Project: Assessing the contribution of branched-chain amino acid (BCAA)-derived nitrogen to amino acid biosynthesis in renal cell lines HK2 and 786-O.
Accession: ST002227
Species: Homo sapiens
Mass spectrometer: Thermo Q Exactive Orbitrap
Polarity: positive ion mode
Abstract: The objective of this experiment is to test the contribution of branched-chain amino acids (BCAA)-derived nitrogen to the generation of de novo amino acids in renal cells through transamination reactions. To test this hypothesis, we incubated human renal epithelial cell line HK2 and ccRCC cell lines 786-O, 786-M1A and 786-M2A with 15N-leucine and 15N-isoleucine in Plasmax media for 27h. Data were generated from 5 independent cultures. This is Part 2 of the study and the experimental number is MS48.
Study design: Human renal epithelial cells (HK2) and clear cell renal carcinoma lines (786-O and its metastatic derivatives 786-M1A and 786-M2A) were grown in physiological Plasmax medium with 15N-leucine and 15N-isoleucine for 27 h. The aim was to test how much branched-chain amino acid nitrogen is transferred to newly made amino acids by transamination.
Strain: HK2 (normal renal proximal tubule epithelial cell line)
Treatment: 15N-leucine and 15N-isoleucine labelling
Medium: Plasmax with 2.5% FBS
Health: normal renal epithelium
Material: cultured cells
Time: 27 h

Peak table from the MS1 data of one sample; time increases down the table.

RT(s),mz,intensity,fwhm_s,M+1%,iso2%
527,262.128,7.6e5,15,13,-
527,120.060,2.8e5,9,-,-
527,446.108,2.5e5,9,-,-
527,217.069,2.0e5,38,-,-
527,400.242,2.0e5,110,-,-
527,587.147,1.8e5,6,-,-
527,247.165,1.5e5,105,-,-
527,120.058,1.5e5,14,-,-
527,316.161,1.1e5,18,-,-
528,164.029,1.2e6,13,-,-
528,88.075,5.5e5,5,-,-
528,305.068,5.4e5,10,-,-
528,191.110,4.8e5,122,-,-
528,120.060,4.2e5,11,-,-
528,358.196,3.1e5,20,-,-
528,120.052,3.0e5,18,-,-
528,448.061,2.7e5,20,-,-
528,212.064,2.6e5,23,-,-
528,446.166,2.2e5,28,-,-
528,112.069,1.2e5,72,-,-
528,204.055,9.8e4,32,-,-
528,215.022,9.5e4,60,-,-
530,116.070,1.1e6,34,-,-
530,375.116,1.0e6,11,13,-
530,98.984,7.1e5,25,-,-
530,244.078,3.6e5,39,-,-
530,125.070,2.9e5,114,-,-
530,229.118,2.4e5,43,-,-
530,234.087,2.1e5,21,-,-
530,143.081,2.0e5,35,-,-
530,218.061,1.5e5,34,-,-
530,538.161,1.5e5,109,-,-
530,120.029,1.4e5,14,-,-
530,228.122,1.4e5,109,-,-
530,98.060,1.3e5,18,-,-
530,234.040,1.1e5,24,-,-
530,276.106,1.1e5,25,-,-
530,109.064,1.1e5,20,-,-
530,414.139,1.0e5,29,-,-
531,212.084,5.6e5,40,-,-
